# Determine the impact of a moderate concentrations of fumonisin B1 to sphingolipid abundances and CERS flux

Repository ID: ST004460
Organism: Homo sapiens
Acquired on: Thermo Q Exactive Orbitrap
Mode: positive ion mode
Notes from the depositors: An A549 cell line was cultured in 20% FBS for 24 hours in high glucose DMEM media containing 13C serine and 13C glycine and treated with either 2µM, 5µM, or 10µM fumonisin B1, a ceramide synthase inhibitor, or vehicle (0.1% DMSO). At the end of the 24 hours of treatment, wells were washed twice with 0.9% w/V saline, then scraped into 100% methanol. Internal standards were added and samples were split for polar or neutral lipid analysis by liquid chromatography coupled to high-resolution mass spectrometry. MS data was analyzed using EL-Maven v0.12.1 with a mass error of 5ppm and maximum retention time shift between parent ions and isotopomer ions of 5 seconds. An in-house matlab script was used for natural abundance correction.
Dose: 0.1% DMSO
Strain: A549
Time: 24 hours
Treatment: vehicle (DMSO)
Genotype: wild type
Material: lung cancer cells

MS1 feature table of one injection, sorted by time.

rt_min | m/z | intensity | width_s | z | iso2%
12.29 | 1427.067 | 4.4e5 | 4 | - | -
12.29 | 1576.251 | 4.3e5 | 4 | - | -
12.29 | 1470.131 | 3.6e5 | 4 | - | -
12.29 | 1497.154 | 3.6e5 | 5 | - | -
12.30 | 827.664 | 2.0e6 | 6 | 1 | -
12.30 | 563.540 | 1.4e6 | 5 | - | -
12.30 | 1526.236 | 1.0e6 | 5 | - | -
12.30 | 617.551 | 1.0e6 | 6 | - | -
12.30 | 1498.161 | 9.3e5 | 10 | 1 | -
12.30 | 846.621 | 9.1e5 | 8 | 1 | -
12.30 | 1502.152 | 7.4e5 | 6 | 1 | -
12.30 | 928.745 | 5.3e5 | 8 | - | -
12.30 | 489.416 | 5.1e5 | 8 | - | -
12.30 | 553.569 | 3.6e5 | 4 | - | -
12.31 | 1454.095 | 1.4e6 | 5 | 1 | 57
12.31 | 1619.591 | 9.5e5 | 5 | 1 | -
12.31 | 661.613 | 8.6e5 | 6 | - | -
12.31 | 780.553 | 6.2e5 | 10 | - | -
12.31 | 692.635 | 5.9e5 | 16 | - | -
12.31 | 889.322 | 4.5e5 | 3 | - | -
12.32 | 802.576 | 7.4e5 | 7 | - | -
12.32 | 798.658 | 7.4e5 | 7 | - | -
12.32 | 1220.346 | 7.0e5 | 5 | 1 | 94
12.32 | 503.431 | 4.2e5 | 21 | - | -
12.32 | 1528.167 | 3.8e5 | 4 | - | -
12.32 | 1514.987 | 6.2e5 | 4 | 1 | -
12.32 | 853.726 | 5.7e5 | 6 | - | -
12.32 | 618.554 | 5.4e5 | 4 | - | -
12.32 | 756.635 | 4.5e5 | 3 | - | -
12.32 | 1431.099 | 4.1e5 | 3 | - | -
12.32 | 517.447 | 3.1e5 | 5 | - | -
12.32 | 506.442 | 3.1e5 | 4 | - | -
12.33 | 732.591 | 1.9e6 | 10 | 1 | -
12.33 | 1558.216 | 1.3e6 | 7 | 1 | 39
12.33 | 784.561 | 7.3e5 | 5 | - | -
12.33 | 1523.172 | 6.6e5 | 10 | - | -
12.33 | 1546.217 | 6.1e5 | 7 | 1 | -
12.33 | 1589.173 | 5.7e5 | 4 | - | -
12.34 | 1478.095 | 8.0e5 | 4 | 1 | -
12.34 | 846.640 | 5.7e5 | 4 | 1 | -
12.34 | 1539.771 | 5.5e5 | 5 | 1 | -
12.34 | 850.573 | 4.9e5 | 10 | - | -
12.34 | 781.619 | 4.4e5 | 3 | - | -
12.35 | 742.650 | 1.5e6 | 15 | 1 | -
12.35 | 953.837 | 1.3e6 | 32 | - | -
12.35 | 912.649 | 1.2e6 | 6 | 1 | -
12.35 | 875.649 | 1.2e6 | 9 | - | -
12.35 | 792.554 | 1.1e6 | 10 | 1 | -
12.35 | 1733.602 | 7.3e5 | 3 | - | -
12.35 | 1474.159 | 6.2e5 | 3 | 1 | -
12.35 | 1544.725 | 5.8e5 | 4 | - | -
12.35 | 1465.138 | 5.4e5 | 13 | - | -
12.35 | 1547.172 | 2.5e5 | 3 | - | -
12.36 | 1409.054 | 1.7e6 | 4 | 1 | 39
12.36 | 587.540 | 1.5e6 | 6 | - | -
12.36 | 1508.201 | 1.4e6 | 5 | 1 | 44
12.36 | 1574.213 | 1.3e6 | 4 | - | -
12.36 | 635.540 | 1.2e6 | 5 | 1 | -
12.36 | 588.544 | 9.9e5 | 4 | - | -
12.36 | 767.632 | 9.4e5 | 6 | 1 | -
12.36 | 1476.071 | 7.5e5 | 5 | 1 | -
12.36 | 548.540 | 6.3e5 | 3 | - | -
12.36 | 1546.117 | 6.2e5 | 8 | 1 | 65
12.36 | 1588.168 | 3.8e5 | 4 | - | -
12.36 | 790.575 | 3.5e5 | 4 | - | -
12.37 | 683.490 | 1.3e6 | 5 | - | -
12.37 | 579.535 | 1.2e6 | 5 | - | -
12.37 | 1533.162 | 6.7e5 | 3 | - | -
12.37 | 872.638 | 3.7e5 | 7 | - | -
12.38 | 1325.902 | 1.9e6 | 5 | 1 | 41
12.38 | 722.511 | 1.3e6 | 6 | - | -
12.38 | 1490.154 | 1.2e6 | 5 | 1 | 62
12.38 | 1522.163 | 9.1e5 | 5 | - | -
12.38 | 1558.742 | 8.3e5 | 2 | 1 | -
12.38 | 1135.791 | 7.0e5 | 3 | - | -
12.38 | 801.560 | 6.2e5 | 8 | - | -
12.38 | 1500.169 | 5.4e5 | 9 | - | -
12.38 | 1363.859 | 5.3e5 | 3 | - | -
12.38 | 1433.054 | 4.9e5 | 5 | - | -
12.38 | 742.539 | 4.5e5 | 7 | - | -
12.38 | 641.551 | 4.0e5 | 3 | - | -
12.38 | 1510.124 | 3.5e5 | 6 | - | -
12.39 | 327.078 | 1.6e6 | 4 | - | -
12.39 | 701.410 | 1.3e6 | 5 | 1 | -
12.39 | 741.563 | 9.4e5 | 7 | - | -
12.39 | 1536.759 | 8.8e5 | 3 | 1 | -
12.39 | 1536.135 | 7.5e5 | 6 | 1 | -
12.39 | 1423.034 | 7.5e5 | 4 | 1 | -
12.39 | 934.369 | 7.3e5 | 5 | - | -
12.39 | 1553.788 | 6.6e5 | 4 | - | -
12.39 | 1475.064 | 6.1e5 | 7 | - | -
12.39 | 1458.058 | 5.4e5 | 3 | - | -
12.39 | 667.449 | 4.8e5 | 5 | - | -
12.39 | 1548.189 | 4.5e5 | 4 | - | -
12.39 | 789.648 | 3.1e5 | 4 | - | -
12.39 | 439.203 | 1.9e6 | 5 | 1 | -
12.39 | 1538.154 | 1.4e6 | 7 | 1 | -
12.39 | 708.512 | 1.4e6 | 5 | 1 | -
12.39 | 1564.168 | 1.2e6 | 11 | - | -
12.39 | 383.141 | 9.7e5 | 5 | - | -
12.39 | 1586.241 | 8.5e5 | 9 | 1 | -
12.39 | 1448.035 | 6.3e5 | 4 | 1 | 79
12.39 | 954.840 | 6.0e5 | 17 | - | -
12.39 | 1134.789 | 5.3e5 | 7 | - | -
12.39 | 694.496 | 5.0e5 | 4 | - | -
12.39 | 846.601 | 4.3e5 | 4 | - | -
12.40 | 860.615 | 1.3e6 | 6 | - | -
12.40 | 1435.069 | 8.3e5 | 4 | 1 | -
12.40 | 1534.217 | 8.0e5 | 6 | 1 | -
12.40 | 1563.155 | 5.9e5 | 11 | - | -
12.41 | 1528.108 | 1.4e6 | 5 | 1 | 90
12.41 | 816.588 | 1.3e6 | 5 | - | -
12.41 | 1415.007 | 1.3e6 | 4 | 1 | 62
12.41 | 800.558 | 1.2e6 | 6 | - | -
12.41 | 784.622 | 1.1e6 | 7 | - | -
12.41 | 1546.263 | 9.9e5 | 3 | - | -
12.41 | 484.282 | 7.5e5 | 5 | - | -
12.41 | 876.650 | 6.6e5 | 18 | - | -
12.41 | 1502.089 | 6.2e5 | 6 | - | -
12.41 | 790.515 | 6.1e5 | 4 | - | -
12.41 | 753.643 | 6.0e5 | 4 | - | -
12.41 | 580.539 | 5.3e5 | 5 | - | -
12.41 | 2256.668 | 5.3e5 | 3 | - | -
12.41 | 703.575 | 4.7e5 | 32 | - | -
12.41 | 1552.167 | 4.6e5 | 9 | 1 | 90
12.41 | 1457.053 | 4.5e5 | 5 | - | -
12.41 | 313.273 | 3.8e5 | 3 | - | -
12.42 | 523.472 | 1.7e6 | 5 | 1 | -
12.42 | 816.692 | 1.5e6 | 6 | 1 | -
12.42 | 392.292 | 1.4e6 | 4 | 1 | -
12.42 | 820.587 | 1.4e6 | 4 | 1 | -
12.42 | 1565.173 | 1.0e6 | 8 | - | -
12.42 | 1512.138 | 9.2e5 | 4 | 1 | -
12.42 | 972.803 | 9.2e5 | 10 | 1 | -
12.42 | 1526.093 | 8.7e5 | 5 | 1 | -
12.42 | 1277.355 | 7.6e5 | 10 | - | -
12.42 | 1590.184 | 7.1e5 | 6 | 1 | 72
12.42 | 807.635 | 7.1e5 | 12 | 1 | -
12.42 | 844.621 | 5.5e5 | 4 | - | -
12.43 | 1262.057 | 1.3e6 | 4 | 1 | 46
12.43 | 1525.180 | 9.0e5 | 3 | - | -
12.43 | 793.703 | 7.9e5 | 7 | - | -
12.43 | 361.273 | 6.1e5 | 5 | - | -
12.43 | 910.631 | 4.5e5 | 10 | - | -
12.44 | 558.510 | 1.0e6 | 5 | 1 | -
12.44 | 1278.355 | 1.0e6 | 10 | 1 | 45
12.44 | 925.797 | 6.9e5 | 18 | - | -
12.44 | 796.524 | 4.7e5 | 5 | - | -
12.44 | 824.644 | 3.7e5 | 3 | - | -
12.44 | 578.523 | 3.4e5 | 4 | - | -
12.45 | 621.592 | 1.3e6 | 5 | 1 | -
12.45 | 580.594 | 9.3e5 | 4 | - | -
12.45 | 624.236 | 8.4e5 | 5 | - | -
12.45 | 563.590 | 7.6e5 | 4 | - | -
12.45 | 1520.104 | 7.1e5 | 8 | - | -
12.45 | 515.413 | 6.1e5 | 5 | - | -
12.45 | 631.557 | 4.2e5 | 5 | - | -
12.45 | 1548.132 | 4.0e5 | 7 | - | -
12.46 | 1451.065 | 2.0e6 | 7 | 1 | 49
12.46 | 1522.118 | 1.5e6 | 7 | 1 | 108
12.46 | 1276.355 | 7.8e5 | 11 | - | -
12.46 | 841.642 | 7.7e5 | 7 | - | -
12.46 | 532.440 | 6.2e5 | 4 | - | -
12.46 | 1562.150 | 5.6e5 | 4 | - | -
12.46 | 793.554 | 5.4e5 | 6 | - | -
12.46 | 598.605 | 5.3e5 | 4 | - | -
12.46 | 1475.124 | 4.9e5 | 8 | - | -
12.46 | 1474.051 | 3.9e5 | 3 | - | -
12.46 | 1560.233 | 1.1e6 | 5 | - | -
12.46 | 1582.217 | 7.0e5 | 6 | 1 | -
12.46 | 1562.241 | 6.4e5 | 5 | - | -
12.46 | 1588.218 | 4.7e5 | 11 | 1 | -
12.46 | 736.612 | 3.1e5 | 4 | - | -
12.47 | 1626.243 | 1.3e6 | 7 | - | -
12.47 | 1584.237 | 1.3e6 | 6 | 1 | -
12.47 | 613.556 | 1.3e6 | 6 | 1 | -
12.47 | 1387.221 | 4.5e5 | 4 | - | -
12.47 | 1532.159 | 4.3e5 | 6 | 1 | -
12.47 | 1519.187 | 3.6e5 | 5 | - | -
12.47 | 892.602 | 3.5e5 | 10 | - | -
12.48 | 1600.225 | 1.5e6 | 6 | 1 | -
12.48 | 1575.214 | 1.2e6 | 3 | - | -
12.48 | 1476.130 | 4.8e5 | 6 | 1 | -
12.48 | 1194.416 | 4.2e5 | 3 | - | -
12.48 | 1573.265 | 3.1e5 | 4 | - | -
12.49 | 589.567 | 2.0e6 | 5 | 1 | -
12.49 | 1548.194 | 1.1e6 | 6 | 1 | -
12.49 | 1561.238 | 1.0e6 | 6 | - | -
12.49 | 1544.194 | 1.0e6 | 6 | 1 | -
12.49 | 1514.114 | 9.6e5 | 5 | 1 | -
12.49 | 1556.161 | 9.6e5 | 6 | 1 | -
12.49 | 846.670 | 6.7e5 | 6 | - | -
12.49 | 808.622 | 4.8e5 | 12 | - | -
12.49 | 1608.232 | 4.3e5 | 5 | 1 | -
12.49 | 828.578 | 3.9e5 | 8 | - | -
12.49 | 1693.369 | 3.5e5 | 7 | 1 | -
12.50 | 1566.185 | 1.6e6 | 5 | 1 | 79
12.50 | 1502.141 | 1.3e6 | 6 | 1 | -
12.50 | 815.663 | 8.5e5 | 6 | 1 | -
12.50 | 1508.161 | 7.4e5 | 6 | 1 | -
